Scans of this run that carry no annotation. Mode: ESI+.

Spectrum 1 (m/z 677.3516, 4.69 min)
233.1549 5
253.1896 4
267.1772 6
285.1854 36
286.1898 11
375.2730 4
383.2983 4
393.2748 16
394.2784 8
411.2906 100
412.2929 27
413.3042 4
429.3016 28
430.3073 7

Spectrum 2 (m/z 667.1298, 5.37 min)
147.0405 3
230.0551 12
231.0640 3
324.0829 3
345.0604 38
346.0629 4
477.9930 3
622.0292 100
623.0329 14

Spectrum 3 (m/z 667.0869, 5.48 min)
230.0548 6
345.0620 13
346.0594 3
539.9977 3
622.0283 100
623.0297 16

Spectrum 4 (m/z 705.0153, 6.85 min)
273.9369 5
530.9854 11
644.0075 15
705.0090 100

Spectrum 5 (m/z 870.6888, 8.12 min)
184.0738 100
185.0817 7
186.0773 2
687.6258 2
870.6950 16

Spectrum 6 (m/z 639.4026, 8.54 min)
489.2961 5
533.3243 5
547.3466 6
581.3611 23
582.3643 12
621.3830 4
639.4059 100

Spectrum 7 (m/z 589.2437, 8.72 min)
485.2283 4
529.2240 7
530.2212 7
531.2415 7
532.2443 3
589.2465 100

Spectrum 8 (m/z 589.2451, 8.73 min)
472.2348 2
485.2336 5
486.2379 2
487.2442 2
529.2251 10
530.2307 7
531.2379 7
532.2404 3
533.2504 2
561.2562 2
587.5508 3
589.2440 100

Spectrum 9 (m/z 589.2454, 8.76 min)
447.2166 3
460.2240 5
461.2359 3
485.2341 3
492.2459 2
505.2276 4
529.2239 9
530.2300 7
531.2377 4
533.2560 34
534.2606 6
564.2379 3
565.2789 3
589.2449 100

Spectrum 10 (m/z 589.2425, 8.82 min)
460.2277 8
461.2322 4
473.2361 3
485.2276 3
505.2266 9
529.2266 11
530.2269 7
532.2502 3
533.2579 66
534.2524 11
561.2437 3
564.2364 6
565.2806 7
589.2445 100

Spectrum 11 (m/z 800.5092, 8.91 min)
184.0740 100
185.0777 6
277.1812 17
295.1874 5
306.2775 3
320.2194 3
351.2159 4
613.4487 22
614.4495 8
659.4986 5
660.4922 7

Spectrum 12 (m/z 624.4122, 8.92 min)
393.9709 2
413.9789 1
415.9731 2
455.9878 2
475.9934 2
477.9889 4
540.0071 11
541.0099 1
558.0162 3
622.0292 100

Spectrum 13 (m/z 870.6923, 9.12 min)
125.0026 1
184.0735 100
185.0766 6
870.6951 15

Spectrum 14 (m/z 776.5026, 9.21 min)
137.0593 15
184.0739 48
249.1879 10
277.1796 100
278.1842 19
313.2726 6
320.2270 14
335.2618 12
589.4472 93
590.4453 45
635.4901 54
636.4887 32
730.4684 13
776.5016 8

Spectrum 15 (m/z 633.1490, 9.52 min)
223.0652 7
225.0443 5
285.0129 7
298.0793 5
299.0695 9
301.0575 8
355.0751 8
356.0754 11
357.0694 15
358.0782 5
361.0276 5
372.0990 5
373.0966 6
633.1503 100

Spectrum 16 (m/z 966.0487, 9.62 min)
109.0311 5
127.0417 5
227.0587 5
305.9758 5
335.2578 14
336.2635 4
497.3115 11
659.3647 13
660.3599 5
831.4622 10
833.4522 7
961.5817 19
962.5775 100
963.5813 26

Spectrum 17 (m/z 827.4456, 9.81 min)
184.0732 100
491.2649 4
769.4835 29
770.4891 18
771.4918 4

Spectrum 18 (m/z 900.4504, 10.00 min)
184.0736 100
185.0783 10
303.9872 6
305.9805 99
306.9821 16
307.9842 4
481.2363 4
596.4777 4
736.5326 30
737.5364 11
896.7128 8
897.7164 13
898.6970 4
900.4454 62

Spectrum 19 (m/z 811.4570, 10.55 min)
125.0022 3
184.0740 67
185.0767 4
313.2733 5
347.2178 7
348.2265 3
353.2674 9
573.2355 7
579.2792 3
585.4492 100
586.4551 45
587.4636 8
808.5970 3
811.4639 20

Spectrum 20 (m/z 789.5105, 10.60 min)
184.0763 3
195.0043 2
284.8124 2
313.2748 2
335.2592 1
483.2950 2
511.2901 8
512.2915 2
533.2682 8
534.2741 3
613.4750 3
614.4789 2
787.5349 3
789.5114 100

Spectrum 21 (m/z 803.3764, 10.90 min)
184.0725 9
190.9019 4
301.2138 6
635.4648 100
636.4695 51
637.4702 13
681.4706 4
801.5571 11

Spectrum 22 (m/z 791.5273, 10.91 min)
184.0730 3
190.9039 4
284.8138 1
337.2793 1
507.2907 1
511.2888 5
512.3027 1
535.2842 8
536.2928 4
615.4974 2
616.4997 3
791.5272 100

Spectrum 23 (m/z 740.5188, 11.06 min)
164.0051 5
263.2383 9
306.2773 7
337.2728 8
339.2883 9
402.2384 5
574.4850 9
595.4742 7
596.4688 5
599.5059 100
600.5066 46
601.5067 11
737.4917 7
738.5006 5

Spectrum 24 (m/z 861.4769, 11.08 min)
270.9860 1
301.2090 1
583.2535 7
584.2540 2
605.2390 3
606.2247 1
607.2490 1
859.4566 1
861.4766 100

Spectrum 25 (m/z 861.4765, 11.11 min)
270.9846 1
583.2553 7
584.2589 2
605.2394 3
606.2427 2
607.2411 1
861.4752 100

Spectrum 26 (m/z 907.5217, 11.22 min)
541.2035 6
569.2045 47
570.2047 29
571.2043 12
597.1976 15
598.1993 6
599.1942 5
601.2288 9
602.2358 5
628.2166 53
629.2224 100
630.2247 46
631.2244 24
907.5294 9

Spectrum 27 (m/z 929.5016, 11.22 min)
574.1852 32
575.1909 40
576.1888 19
577.1743 15
591.1842 13
619.1742 16
620.1830 13
650.1976 16
651.2050 100
652.2061 42
653.2075 24
861.4757 56
862.4807 31
929.5041 41

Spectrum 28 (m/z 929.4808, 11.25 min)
574.1842 27
575.1866 45
576.1896 31
577.1941 13
591.1793 18
593.2028 15
619.1763 17
650.2000 14
651.2074 100
652.2050 52
653.2112 25
861.4761 98
862.4849 46
863.4780 16

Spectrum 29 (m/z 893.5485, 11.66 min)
481.1900 2
482.1916 2
539.2412 42
540.2422 13
541.2202 2
541.2504 2
555.2247 5
583.2304 2
613.2278 4
614.2368 100
615.2427 52
616.2402 27
617.2426 11
893.5555 18

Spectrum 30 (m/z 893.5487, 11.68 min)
481.1824 3
538.2449 3
539.2423 46
540.2421 16
541.2418 5
555.2285 5
613.2322 4
614.1333 3
614.2380 100
615.1639 3
615.2418 57
616.2421 32
617.2452 11
893.5488 18

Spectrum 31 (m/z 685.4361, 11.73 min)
683.4543 1
685.4361 100

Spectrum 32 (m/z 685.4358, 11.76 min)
685.4362 100

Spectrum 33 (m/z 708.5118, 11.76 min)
439.2035 12
495.2679 64
496.2719 22
497.2699 3
551.3287 100
552.3331 31
553.3328 6
607.3919 99
608.3959 44
609.3931 10
663.4536 99
664.4553 49
665.4591 9
708.5161 5

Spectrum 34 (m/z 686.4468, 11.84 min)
216.9252 6
226.9539 4
475.2981 5
539.3514 4
670.7919 4
683.4421 4
686.4465 100

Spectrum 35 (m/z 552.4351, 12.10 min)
83.0872 6
105.0688 6
121.1016 9
135.0830 6
173.1306 7
183.1141 6
197.1336 6
205.1589 20
298.3445 5
336.2504 6
459.3565 11
472.3715 18
550.6287 100

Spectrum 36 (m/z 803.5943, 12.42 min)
187.0372 62
188.0404 4
205.0493 3
226.9506 10
639.5451 81
640.5486 36
641.5522 10
803.5964 100

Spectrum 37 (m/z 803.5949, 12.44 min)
187.0380 75
188.0396 6
205.0491 7
226.9502 10
362.9304 2
639.5474 86
640.5512 40
641.5562 9
642.5621 3
785.5811 3
803.5953 100

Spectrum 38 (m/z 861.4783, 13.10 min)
207.9993 2
216.9247 1
226.9523 2
270.9828 1
583.2509 10
584.2563 2
605.2421 5
606.2363 2
607.2530 3
803.5506 1
861.4754 100

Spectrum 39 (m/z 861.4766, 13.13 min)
184.0745 1
207.9967 1
216.9211 1
226.9535 2
270.9842 1
388.8498 1
456.8381 1
583.2514 10
584.2543 2
605.2371 5
606.2366 1
607.2475 1
807.5868 2
861.4774 100

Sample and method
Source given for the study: food metagenome
Instrument: maXis
Sample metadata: extract: ethanol-water; method: C18 reverse phase, positive ESI, maXis Impact HD; material: food
Title: GFOP - Food - Plate1-26;28
Tags: Food, Global FoodOmics, GFOP, Beverage
MassIVE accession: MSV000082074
